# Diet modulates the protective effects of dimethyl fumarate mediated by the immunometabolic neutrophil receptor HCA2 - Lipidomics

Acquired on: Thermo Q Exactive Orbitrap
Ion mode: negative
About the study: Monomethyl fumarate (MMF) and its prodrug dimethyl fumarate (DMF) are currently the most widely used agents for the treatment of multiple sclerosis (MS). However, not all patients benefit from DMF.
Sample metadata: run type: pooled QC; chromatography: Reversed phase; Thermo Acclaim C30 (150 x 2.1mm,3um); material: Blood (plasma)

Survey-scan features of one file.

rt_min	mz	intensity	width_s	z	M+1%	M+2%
15.55	1537.556	5.2e4	16	-	-	-
15.55	1119.600	5.2e4	13	-	-	-
15.55	1161.741	3.3e4	19	1	79	-
15.55	1551.571	3.0e4	16	1	55	-
15.58	927.679	2.0e5	14	1	59	22
15.58	995.666	1.4e5	14	1	47	13
15.58	1469.568	7.0e4	16	1	63	45
15.58	814.601	4.0e4	11	1	53	-
15.58	1323.561	3.4e4	18	-	-	-
15.58	1459.538	3.4e4	13	-	-	-
15.58	1539.563	3.0e4	14	-	-	-
15.58	840.616	3.0e4	14	1	60	-
15.60	1063.654	9.7e4	16	1	52	-
15.60	1199.628	6.7e4	16	1	51	-
15.60	894.664	5.8e4	22	1	58	-
15.60	1335.602	5.3e4	18	1	43	-
15.60	1403.590	4.3e4	19	-	-	-
15.60	514.895	3.1e4	212	-	-	-
15.68	1496.926	2.8e5	11	1	71	36
15.68	804.579	4.4e4	66	1	50	-
15.68	1564.913	4.0e4	11	1	81	-
15.73	864.617	4.6e4	10	1	52	-
15.73	703.609	3.2e4	18	-	-	-
15.73	778.622	3.0e4	10	1	60	-
15.75	700.606	2.3e5	10	-	-	-
15.75	806.612	1.9e5	20	1	49	-
15.75	727.625	1.3e5	10	1	51	13
15.75	939.686	8.2e4	18	1	59	15
15.75	637.593	5.3e4	9	-	-	-
15.75	874.600	4.9e4	20	1	50	-
15.75	970.733	3.7e4	11	1	56	-
15.75	726.549	2.9e4	9	1	44	-
15.78	871.698	2.9e5	16	1	58	19
15.78	808.672	9.5e4	9	1	49	-
15.78	1036.758	6.9e4	9	1	62	-
15.78	752.565	6.4e4	11	1	41	-
15.78	1007.672	4.8e4	31	1	75	29
15.78	1075.660	4.6e4	33	1	58	-
15.78	901.668	3.5e4	15	-	-	-
15.78	954.648	3.2e4	18	1	58	-
15.78	811.674	3.0e4	15	-	-	-
15.80	854.679	1.9e5	10	1	59	-
15.80	886.660	1.6e5	18	1	53	17
15.80	782.612	1.5e5	13	1	53	14
15.80	833.680	1.5e5	15	1	49	15
15.80	678.609	9.2e4	10	1	51	-
15.80	632.603	6.5e4	10	1	52	-
15.80	695.599	4.3e4	9	1	37	-
15.80	668.580	3.9e4	10	-	-	-
15.80	922.664	3.6e4	9	1	66	-
15.80	850.600	3.5e4	13	1	53	-
15.83	812.668	8.8e4	12	1	49	-
15.83	856.628	3.7e4	10	1	52	-
15.90	701.609	2.1e5	11	1	45	-
15.90	816.617	1.0e5	12	1	48	-
15.92	674.589	3.2e5	9	1	42	31
15.92	752.606	5.6e4	9	1	37	-
15.92	800.518	4.4e4	9	-	-	-
15.92	802.517	4.4e4	9	-	-	-
15.92	650.871	3.2e4	169	-	-	-
15.95	796.670	7.1e4	10	-	-	-
15.98	890.698	2.8e5	10	1	55	17
15.98	877.705	1.4e5	14	1	56	18
15.98	842.676	1.4e5	10	1	61	-
15.98	958.685	1.2e5	10	1	54	19
15.98	880.669	9.7e4	10	1	52	45
15.98	780.595	6.4e4	12	1	56	-
15.98	830.675	5.9e4	11	-	-	-
15.98	1026.673	4.3e4	11	1	37	-
15.98	907.688	3.8e4	8	1	58	-
15.98	784.670	3.6e4	10	-	-	-
15.98	794.609	3.4e4	11	1	65	-
16.01	868.692	9.1e4	9	1	41	-
16.01	1175.588	8.9e4	16	1	52	-
16.01	1199.632	8.7e4	16	1	59	-
16.01	1243.575	8.0e4	15	1	60	43
16.01	1311.562	7.6e4	15	1	60	49
16.01	1447.537	7.1e4	13	-	-	-
16.01	652.591	6.3e4	15	1	48	-
16.01	606.585	6.0e4	12	1	30	-
16.01	1134.619	5.6e4	16	1	59	-
16.01	972.629	4.7e4	16	1	73	-
16.01	1583.509	4.4e4	16	-	-	-
16.01	1607.558	4.2e4	17	1	65	-
16.01	928.685	4.0e4	16	-	-	-
16.01	945.691	3.8e4	10	1	94	43
16.01	1404.599	3.7e4	16	-	-	-
16.01	930.656	3.6e4	12	1	66	-
16.04	1253.603	2.9e5	15	1	56	18
16.04	1321.591	2.3e5	16	1	64	24
16.04	1389.579	2.1e5	13	1	62	21
16.04	1457.566	1.6e5	16	1	65	25
16.04	1525.554	1.0e5	16	1	71	30
16.04	1039.614	1.0e5	13	1	51	38
16.04	1107.602	9.1e4	14	1	57	43
16.04	1593.540	8.4e4	14	1	66	27
16.04	1335.607	7.9e4	18	1	56	21
16.04	1063.656	7.6e4	15	1	53	-
16.04	903.639	6.9e4	18	1	68	53
16.04	1379.550	6.9e4	14	1	64	44
